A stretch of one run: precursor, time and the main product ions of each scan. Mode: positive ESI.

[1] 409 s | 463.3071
125.0394:186 135.0023:199 135.0509:222 179.0769:166 297.8542:189 310.9089:179 319.1925:176 326.4009:206 348.3940:199 361.8803:193 365.1778:199 366.9370:199 369.8439:216 370.8865:173 375.3450:169 387.8514:236 391.8477:249 396.8234:183 433.8284:212 436.8473:226 461.3962:189 463.3074:999

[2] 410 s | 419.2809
95.0849:140 184.9462:145 189.0912:170 215.0284:167 232.9285:157 262.9229:162 275.1769:127 287.8720:132 293.1468:127 294.8974:167 300.8672:130 300.9121:140 301.1538:180 303.8364:160 320.8765:132 333.1775:132 336.1885:170 352.8772:187 367.8640:135 376.8541:132 377.8957:157 419.2773:999

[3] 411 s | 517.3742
165.1272:110 298.1428:134 315.1837:125 317.2115:110 326.1421:101 334.3737:164 344.3198:105 349.1980:168 364.2656:141 372.1592:110 384.8393:107 386.1796:96 386.2148:172 404.2317:152 410.8246:148 434.8275:141 439.2382:148 444.8367:116 445.3532:103 454.8108:155 479.1052:128 517.3728:999

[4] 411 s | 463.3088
146.9856:455 156.0786:606 188.9188:508 215.9720:446 294.3269:589 299.9048:616 308.9189:526 314.8764:455 319.1960:830 320.9371:544 331.1933:482 338.8539:562 341.2210:464 362.2136:500 370.8818:437 379.1487:473 380.1802:526 415.1836:455 416.8489:535 440.2361:544 446.8412:580 463.3046:999

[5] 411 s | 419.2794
140.9586:264 199.1167:296 222.0243:254 229.1563:270 253.0712:280 270.3125:280 279.1695:259 281.8895:259 293.1774:296 294.9179:248 302.8970:354 319.2138:317 320.8853:433 339.2130:301 343.1944:307 348.3755:338 351.8648:312 358.0854:317 359.8652:407 376.8425:259 378.3895:280 419.2785:999

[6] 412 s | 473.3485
181.0532:131 201.0140:139 237.0961:164 242.9296:123 253.0997:123 292.8980:251 298.9543:126 305.9632:194 310.9054:150 334.8724:123 337.2768:161 343.1981:175 349.2452:177 352.9931:139 360.8929:177 381.9790:161 397.1763:123 399.9854:123 407.3708:158 415.8621:139 422.0172:158 473.3437:999

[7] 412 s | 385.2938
124.0178:119 133.0669:99 135.9381:113 162.9453:91 183.0268:117 222.9029:89 224.9041:82 231.9424:99 294.3304:89 295.9030:107 297.2818:132 298.8924:130 299.8945:82 305.1317:95 310.3792:155 315.8730:93 328.3815:107 329.8979:84 332.9051:93 357.9348:95 373.2542:105 385.2954:999

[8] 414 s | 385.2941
104.1037:177 118.9226:194 164.0268:136 197.9921:161 214.9146:169 238.8830:262 280.8579:158 284.0656:136 297.8645:134 301.8242:188 303.1915:169 313.2117:153 314.8905:177 317.2328:169 319.1854:158 329.8943:145 335.2295:183 335.8200:177 341.2394:169 355.3903:161 383.2909:142 385.2944:999

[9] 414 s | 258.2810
97.9611:286 108.0887:354 143.0885:250 144.9490:213 149.0899:354 159.9236:265 173.1347:245 182.9164:458 187.9272:265 199.9150:343 200.9276:681 201.9303:307 201.9519:250 203.9052:239 209.0096:333 216.9357:270 218.9355:999 234.9400:697 235.9398:219 236.9484:536 237.9458:286 252.9493:531

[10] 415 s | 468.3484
111.1244:333 120.0823:299 155.0088:243 174.1418:256 200.2106:248 214.9204:278 264.2704:243 279.0232:265 294.3191:999 295.3180:504 312.3282:243 356.9039:248 370.8895:376 371.3649:273 375.1845:239 381.9362:299 388.9065:235 393.2081:235 395.3460:286 403.1760:461 422.1889:248 438.2085:243

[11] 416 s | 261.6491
116.0022:428 133.0646:305 134.9445:305 143.9945:344 154.9444:305 180.9461:616 182.9487:318 193.2047:298 198.9652:292 200.9295:999 214.9933:305 216.9471:370 218.9355:409 228.9876:389 234.9436:396 236.9509:882 236.9950:298 238.2713:318 239.9393:396 240.9453:318 244.9158:344 254.9619:383

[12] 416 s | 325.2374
120.9343:579 128.9869:715 185.8974:534 186.2219:579 187.0372:681 187.0715:681 218.8920:624 219.0923:590 222.9267:738 225.0832:522 225.8871:670 226.9098:568 239.9454:760 242.9389:670 243.8766:818 244.9220:738 246.9163:681 249.9528:590 262.9260:999 299.3709:659 299.8945:636 313.2047:601

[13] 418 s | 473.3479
136.9338:77 150.1025:68 157.0997:85 201.9491:71 228.9906:80 256.8942:80 275.1802:91 289.1295:83 308.2896:80 322.1076:85 335.0473:73 345.0625:71 353.1240:77 360.8172:88 380.8324:105 408.1947:73 408.9027:98 414.8400:80 420.8650:83 426.4278:86 447.2873:64 473.3512:999

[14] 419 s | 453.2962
158.9711:178 199.1504:161 238.1085:190 254.2217:164 270.3354:158 271.8887:228 295.2085:228 331.1752:152 338.2058:184 341.2431:169 343.2054:164 358.8994:164 372.8968:158 384.1252:207 388.8856:161 406.3632:234 414.2970:166 417.7271:161 418.8627:178 442.0288:161 450.7876:207 453.2989:999

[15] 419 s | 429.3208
95.0830:124 143.0099:111 144.0734:104 254.1551:155 284.8813:100 292.9015:140 295.8962:104 300.7015:102 311.2953:166 311.3547:115 312.3015:107 313.2091:115 318.2047:100 321.2065:121 332.8687:115 334.8360:106 341.8757:113 366.8760:124 369.2405:107 395.1719:104 419.2294:115 429.3225:999

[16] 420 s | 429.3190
145.0473:171 158.9686:177 163.1639:159 207.9894:153 223.0604:177 231.9818:168 245.9696:197 250.9378:150 286.1626:186 302.8831:192 303.7219:180 303.8399:165 311.2960:999 316.8748:162 318.8796:203 320.8872:195 339.2204:236 348.8697:197 358.8843:203 362.8615:174 418.3252:153 429.3213:737

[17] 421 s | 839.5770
135.0046:237 229.9614:181 422.3443:164 563.8091:143 604.8587:136 660.8132:205 664.6661:188 674.7400:157 675.7019:212 689.1934:146 690.2753:185 702.4964:132 726.7505:160 738.7155:160 744.7372:181 746.6774:226 757.6538:157 761.6636:129 778.6357:174 798.2501:129 836.6537:125 839.5726:999

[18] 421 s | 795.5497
184.0752:474 342.3064:104 478.3409:96 480.3453:101 608.7856:109 609.5618:143 637.8760:109 644.7354:101 652.5055:91 656.5839:106 662.7228:94 666.7354:128 675.7278:99 676.7266:116 712.7298:86 733.5246:190 734.9338:113 735.4897:136 760.5106:104 792.6026:150 792.6238:212 795.5481:999

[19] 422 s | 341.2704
104.1098:573 136.1355:530 136.9299:999 163.1079:434 194.9125:573 211.1037:591 212.1054:495 221.9294:608 224.1228:712 224.9131:443 225.0385:460 241.8668:469 243.8642:530 250.1857:678 260.9356:504 261.0932:513 261.8784:652 272.8773:513 272.9135:547 296.8967:452 297.8989:565 300.9132:521

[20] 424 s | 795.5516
135.0023:300 184.0748:999 393.1094:225 509.0887:230 532.3990:280 587.5593:280 591.5653:220 600.7640:245 606.5500:230 639.2389:240 679.7275:240 680.7553:300 707.6329:245 710.7599:220 733.2623:225 733.5052:290 734.5322:300 760.1758:210 779.5967:230 792.6057:335 793.4946:245 795.5493:220

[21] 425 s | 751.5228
117.0699:163 133.0852:101 145.9980:149 186.0705:168 352.9071:132 361.2635:154 418.3090:138 549.3388:143 551.3511:118 551.4772:107 565.4312:123 582.7835:146 599.2283:109 607.5635:112 608.4518:160 613.5659:107 623.7056:118 650.7325:146 711.5613:163 735.0742:112 743.3530:112 751.5272:999

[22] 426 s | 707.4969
122.0619:130 161.8699:98 259.9560:98 302.8936:100 365.2881:139 378.9007:100 442.3134:127 442.8075:103 501.8223:112 515.1327:127 558.7875:115 567.7192:125 570.7629:103 602.7754:105 612.7844:130 619.7902:130 625.0085:144 651.7787:144 653.3853:164 658.7377:127 694.5381:132 707.4965:999

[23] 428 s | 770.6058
153.0649:73 163.1512:77 184.0740:999 185.0797:87 226.9652:79 275.1703:75 359.2425:75 488.9809:81 508.3794:68 520.8307:67 558.8157:100 562.8171:71 596.7512:84 613.7652:67 627.5287:67 634.6832:67 650.9660:96 707.4901:83 709.5507:85 711.4924:64 726.5198:79 767.5876:80

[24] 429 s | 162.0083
88.9555:478 94.0784:410 97.9591:487 101.9503:393 104.0103:350 115.9705:504 116.9343:606 119.0855:512 124.9726:580 131.0588:384 134.0965:999 134.9399:410 135.1018:495 136.9401:478 140.9586:273 145.0797:418 147.1063:435 148.1122:316 158.9711:265

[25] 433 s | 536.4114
104.1082:999 140.1399:338 176.9910:411 184.0739:935 194.9320:387 206.9695:395 239.0922:370 262.9391:419 269.0542:532 285.9673:427 321.2210:459 371.2039:443 374.8979:362 392.8254:451 407.0054:427 417.9508:395 454.8617:403 457.2083:370 474.8694:346 489.2406:370 503.2946:354 536.4132:693

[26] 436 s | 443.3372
183.0914:61 199.0661:60 211.1008:81 216.9852:61 220.9461:88 239.9454:63 250.2487:66 252.8654:76 302.8451:60 306.6947:83 313.2223:65 315.8907:78 319.1880:73 321.2153:88 328.9046:76 344.2016:60 354.8657:60 360.8626:65 371.2192:69 399.2574:60 432.8590:59 443.3391:999

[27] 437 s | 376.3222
106.0684:301 121.1034:340 159.1217:357 221.0763:273 244.9189:329 249.9622:391 256.8879:273 258.8758:368 269.2305:318 272.8971:324 276.8914:999 288.8893:301 293.0786:380 294.9004:368 302.8624:396 310.3792:346 312.1594:346 312.9206:530 315.3674:407 328.9263:296 330.9285:279 338.8942:296

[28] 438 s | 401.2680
162.9453:239 163.0139:486 184.0738:261 212.9264:323 243.0940:230 249.1574:287 278.8603:331 281.1883:265 313.2092:690 316.6800:239 321.2143:283 326.8780:252 331.2117:234 333.3882:248 337.2088:354 339.0298:283 339.2441:252 351.8797:287 359.3633:252 362.8994:239 368.3871:283 399.3108:999

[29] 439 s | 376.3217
125.0995:235 162.9377:230 192.8867:250 195.9169:259 222.9118:230 242.9885:259 243.8828:351 253.9045:327 258.8756:274 278.1396:235 282.8661:235 294.9015:999 310.9174:317 311.0633:336 311.2529:269 320.8694:317 322.8867:279 327.8768:255 329.9088:245 330.8421:259 336.8858:264 354.9064:264

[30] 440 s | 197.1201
109.0280:241 119.0811:279 120.9518:216 121.0284:225 134.9431:225 135.9405:258 136.9408:216 138.9530:433 140.9601:416 142.0429:246 142.9409:266 149.0073:191 152.9492:212 156.9628:662 157.9615:146 158.9706:708 166.9634:171 168.9184:216 170.9628:325 174.9757:999 176.9805:562 194.9196:162

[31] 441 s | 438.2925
163.0190:236 173.0771:249 319.1935:416 321.2153:216 327.8912:245 349.8927:228 357.1972:241 361.0668:228 366.8760:269 369.3274:208 370.3876:249 372.8496:253 374.1545:208 374.8670:232 376.8734:224 378.8891:232 385.2845:232 388.8986:306 412.9128:208 435.2929:302 436.4106:216 438.2895:999

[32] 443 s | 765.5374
104.1078:153 146.9760:113 158.9636:159 184.0745:603 343.3087:153 356.9189:130 422.8230:119 496.8459:150 569.2471:127 574.7447:141 614.7369:113 614.8159:159 632.7693:153 634.2621:181 647.7558:125 659.0443:195 660.9769:113 662.7280:113 708.5233:167 709.5153:238 709.6197:144 765.5402:999

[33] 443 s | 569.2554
135.1180:205 226.9593:325 307.1096:194 340.8903:221 348.8511:205 392.8412:178 414.8603:306 421.8210:260 422.8107:174 426.8389:197 429.8705:178 437.1759:178 456.7993:217 456.8418:166 463.2277:174 475.9977:209 481.1307:170 513.8055:279 551.8185:197 567.3068:178 567.3826:170 569.2545:999

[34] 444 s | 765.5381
103.0767:168 107.9687:145 111.1181:165 146.9808:171 164.0064:162 184.0726:649 185.0761:153 336.9077:136 406.3191:194 413.2444:136 424.9003:148 478.3279:229 487.2661:148 577.5235:261 584.5000:139 647.6798:139 707.4812:139 708.4999:151 709.5126:151 710.5530:165 717.7436:171 765.5378:999

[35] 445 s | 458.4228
98.0970:338 98.9781:394 132.0998:577 137.0612:366 138.1328:633 156.1429:394 162.9504:359 174.1501:999 204.9268:436 283.0334:366 292.9083:359 295.2119:436 312.9053:366 318.8583:619 320.1960:422 325.3092:718 364.2553:450 390.8674:352 413.8394:338 415.2901:394 419.2538:352 458.4193:401

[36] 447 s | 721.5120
98.9821:100 133.0829:61 184.0750:999 185.0763:125 243.1250:70 276.9261:53 309.1638:57 367.1810:68 377.1633:77 381.2131:65 483.3509:55 492.8172:56 494.8118:67 546.7762:60 556.2922:70 562.7841:60 567.2214:86 599.8668:118 628.6808:65 660.7416:67 662.0826:62 721.5144:725

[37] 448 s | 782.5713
104.1017:141 134.9977:135 146.9832:234 184.0760:999 185.0788:112 208.0009:135 226.9563:133 389.3059:133 409.1563:138 526.3228:122 553.7791:149 608.7856:122 627.0601:117 640.5630:122 641.6010:117 648.7523:125 686.3697:133 716.7736:133 723.4980:205 724.5096:170 782.5656:345 782.5806:202

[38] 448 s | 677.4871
184.0746:64 215.1422:55 252.2613:63 263.0779:59 307.0817:52 366.1330:63 372.8698:63 384.0745:60 400.8457:53 408.1545:56 410.8932:50 427.3365:59 433.8119:52 442.9247:62 468.8560:70 482.3363:56 549.8193:73 573.7670:57 616.2033:51 638.1173:58 675.3812:53 677.4845:999

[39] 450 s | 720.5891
141.1004:84 146.9808:80 184.0746:999 185.0788:110 186.0765:82 327.1744:73 339.2937:82 430.8283:82 433.7248:103 472.7986:75 482.3189:112 520.8398:73 538.8613:88 555.0771:80 585.2172:92 589.3794:97 589.7950:99 590.7185:86 624.7349:84 641.1273:88 680.7553:79 720.5901:142

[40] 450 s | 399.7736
104.1058:469 163.1435:447 180.9541:409 184.0744:689 250.2487:401 258.0503:416 295.1942:689 299.1898:409 311.2072:462 313.2093:386 316.8713:447 321.2139:651 324.8997:515 333.9626:439 337.2110:371 339.2227:999 346.3947:439 352.9707:447 355.9007:394 357.1483:371 388.7691:394 389.2794:447

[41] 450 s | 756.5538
125.0016:242 131.0975:209 138.0509:224 162.9606:191 184.0743:999 197.0886:209 287.2375:260 291.1602:198 337.2721:216 361.2733:202 394.3060:195 500.3076:285 539.3141:270 551.5134:523 558.8110:216 604.1981:191 613.5748:249 648.4651:238 694.5329:339 695.5261:206 697.5042:368 756.5597:440

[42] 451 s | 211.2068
106.9681:835 121.1007:645 122.9452:658 125.9848:594 126.9987:619 140.9586:683 150.9180:544 152.9664:177 153.0107:164 161.0885:683 161.9535:658 164.0421:809 168.9701:999 169.0840:354 171.0955:797 172.9698:784 176.9818:619 183.0941:164 185.9354:936 194.9063:734 195.0737:582

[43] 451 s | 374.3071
136.1099:363 196.9138:356 242.8831:328 248.8810:440 254.9489:433 258.8790:664 262.1555:342 271.9051:489 274.8898:307 286.1626:433 293.9174:356 294.9054:999 301.9176:398 310.9146:307 312.9166:580 316.8724:363 325.8726:461 328.3779:440 330.8783:349 335.2149:377 352.8847:384 354.8950:307

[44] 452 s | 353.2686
104.0651:491 133.1036:379 136.9308:560 150.9669:491 194.9132:689 212.9254:456 219.9297:672 242.9606:405 246.8913:413 257.8872:388 270.8798:422 278.0633:637 279.9881:525 285.1608:508 288.9333:551 294.9045:431 306.8724:405 307.9158:439 312.9147:999 327.8768:620 330.9109:448 331.2187:887

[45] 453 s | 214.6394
76.0128:358 121.9651:310 128.9485:338 131.0104:413 140.9161:207 145.9571:338 151.1553:241 156.9576:372 163.1181:351 165.9415:158 167.0277:303 172.0470:668 172.9750:496 173.9317:482 177.0665:413 183.1237:303 187.1259:317 188.9763:372 191.9398:758 193.0084:434 194.1243:138 200.9463:999

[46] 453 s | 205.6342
98.9748:681 100.9900:192 109.1008:282 112.9940:212 117.9847:177 125.9868:252 130.9791:298 131.0023:999 135.0902:278 147.0870:318 148.9587:232 149.0162:222 151.0183:318 154.9097:313 160.9344:227 162.9326:313 167.0291:272 169.2134:267 174.0656:379 175.1385:348 180.9916:237 202.9600:363

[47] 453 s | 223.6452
101.9501:289 112.9910:329 117.9264:311 123.1174:262 131.0029:999 134.9420:249 140.9185:435 143.9970:866 149.0157:621 152.9566:249 162.9352:258 175.9718:275 176.9803:377 177.9787:284 179.0024:244 187.9408:293 189.0283:289 192.9586:293 193.9496:391 200.9491:360 201.1156:266 215.0430:258

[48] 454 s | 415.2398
100.9900:171 109.1008:265 131.0030:181 137.0266:168 140.9374:173 151.0207:176 166.0671:157 177.0056:181 210.9678:173 256.8815:160 291.1669:162 295.1960:774 313.2074:999 314.2269:168 315.2179:176 316.8890:176 327.8840:190 331.2149:641 332.2237:276 343.1901:230 377.0551:165 391.3870:192

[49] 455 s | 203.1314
98.9742:319 112.9318:219 115.9571:290 131.0047:999 133.9706:284 142.9576:360 143.9731:355 146.0702:124 148.1122:278 149.0150:367 156.9451:284 164.1441:71 164.9278:431 170.9628:343 175.1359:278 177.9787:65 182.9783:343 188.1400:337 189.9790:278 200.9491:402

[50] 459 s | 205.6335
97.1021:135 98.9767:169 100.9923:159 105.0236:114 109.1008:133 112.9909:250 115.0225:156 125.9898:143 131.0027:999 132.0061:125 132.9957:120 134.9884:135 149.0106:336 149.1215:83 153.0058:109 160.9294:99 162.9834:154 167.0209:122 174.9463:198 182.9810:133 194.0272:120 195.0321:120

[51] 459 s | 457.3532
112.9925:120 134.9908:76 177.0030:85 209.0556:76 229.0478:81 231.1096:77 254.0599:86 295.1970:573 296.2056:130 302.8866:85 313.2074:961 314.2090:189 314.3539:80 331.2173:999 332.2202:395 333.2188:77 333.2501:77 334.2180:103 335.2139:82 369.0712:85 386.8604:78 457.3537:763

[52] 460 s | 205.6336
68.9741:125 98.9736:355 99.9806:106 100.9932:108 103.0242:106 109.1008:243 110.0048:129 110.1030:100 112.9902:588 123.1218:100 131.0028:999 131.0839:106 132.0068:129 134.9769:102 142.9267:152 148.1049:106 149.0135:318 149.1069:106 167.0213:110 174.9463:131 175.9481:114 201.9547:127

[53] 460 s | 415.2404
112.9911:124 131.0031:144 137.0209:106 220.1009:52 241.1276:53 255.1174:52 279.2007:67 285.1669:52 295.1962:719 296.2007:120 297.2074:81 298.2047:69 313.1553:52 313.2070:999 314.2101:327 319.1974:52 331.2173:889 332.2217:157 339.2204:54 349.2310:98 367.1951:52 413.3271:329

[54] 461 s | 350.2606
112.0094:258 112.0287:847 115.0609:288 123.1130:250 126.1412:241 131.0020:533 145.1000:245 147.1208:288 149.0117:279 153.0895:254 222.1459:279 223.0508:800 227.0432:258 227.0942:313 231.1428:796 240.1489:254 295.2000:483 303.1834:250 313.2058:796 331.2151:999 332.2069:258 350.2576:245

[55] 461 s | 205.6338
98.9762:364 101.9724:309 108.9117:204 109.1029:320 112.9881:403 125.9892:381 131.0029:999 132.0071:304 133.0370:342 148.9805:210 149.0147:568 149.1166:248 154.0662:381 158.0165:304 164.9713:270 165.9364:326 167.0251:276 168.9261:304 173.0771:226 182.9837:304 192.0557:237 194.9959:215

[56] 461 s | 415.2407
118.9248:124 121.0613:152 125.0172:111 167.0277:111 179.9729:109 209.0441:113 282.9163:132 295.1963:728 305.2152:117 313.2076:843 314.2071:167 318.1835:120 328.0245:147 331.2175:999 332.2179:152 343.1981:192 349.2280:120 350.1645:115 352.2531:120 355.2589:126 367.2051:115 413.3239:538

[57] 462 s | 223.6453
101.9483:159 109.1021:165 113.0079:175 120.0823:178 122.9430:172 131.0003:999 134.9435:175 140.9582:191 143.9946:172 149.0093:152 150.9571:211 152.9541:269 158.9690:331 166.9428:152 168.9598:185 176.9791:328 184.2026:152 191.9426:217 195.0598:149 199.1504:149 221.0497:182 222.1192:201

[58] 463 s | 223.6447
101.9474:440 107.0854:424 111.1139:464 112.9915:424 123.1174:488 124.0377:567 140.9617:759 144.0065:431 144.9442:616 149.0128:839 152.9523:471 158.9686:376 159.9487:599 162.0016:392 167.0226:655 176.9791:999 179.0477:488 184.9489:416 193.1328:543 193.1881:448 198.9622:368 200.9971:384

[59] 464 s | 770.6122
106.9516:50 109.0987:59 164.0115:52 184.0744:999 185.0795:86 343.2054:72 350.2278:62 423.1586:51 433.3104:45 441.1589:50 487.1914:50 487.3101:50 544.8281:58 563.5353:50 564.5513:67 585.4844:52 709.5233:121 710.5188:77 725.4936:48 726.5037:44 768.5834:104 770.6187:66

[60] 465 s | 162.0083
104.0530:392 105.0685:375 120.0823:410 120.9409:238 124.0799:250 131.0634:297 132.9980:220 134.0029:178 134.0975:999 134.9468:375 135.1049:529 140.0292:268 146.0870:416 147.0725:321 148.1132:262

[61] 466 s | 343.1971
105.0739:226 110.9734:192 121.1073:238 137.0309:189 153.0181:192 157.0274:211 181.0505:202 189.0464:195 190.0448:189 193.0554:183 205.0607:232 211.0619:189 223.0248:208 223.0677:388 231.1066:189 261.1189:195 263.0991:360 264.1021:183 267.0991:199 281.1027:202 323.2552:220 343.1954:999

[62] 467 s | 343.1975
105.0010:184 107.0854:170 127.0077:167 132.9967:159 144.9946:187 151.0452:187 164.9534:176 165.0253:260 171.0487:151 181.1067:229 185.0436:165 193.0483:184 211.0729:167 229.1261:179 241.0758:173 243.1344:173 247.1102:151 252.1412:176 314.2198:156 320.1710:179 329.8979:151 343.1975:999

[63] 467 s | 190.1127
91.0570:218 95.0888:291 100.9921:321 105.0012:345 105.0725:442 106.0356:424 106.9048:242 117.9480:406 121.9695:315 124.9949:279 125.9356:260 129.9901:254 134.0997:297 143.0052:230 143.0409:242 144.9778:224 149.1207:999 150.1318:260 170.9680:442 173.0588:236 177.0294:321 179.0370:351

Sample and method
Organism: Homo sapiens
Instrument: maXis
Sample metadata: method: maXis qTOF, positive mode; extract: ethyl acetate then methanol; clinical group: cystic fibrosis; material: sputum
Dataset: 4y longitudinal
MassIVE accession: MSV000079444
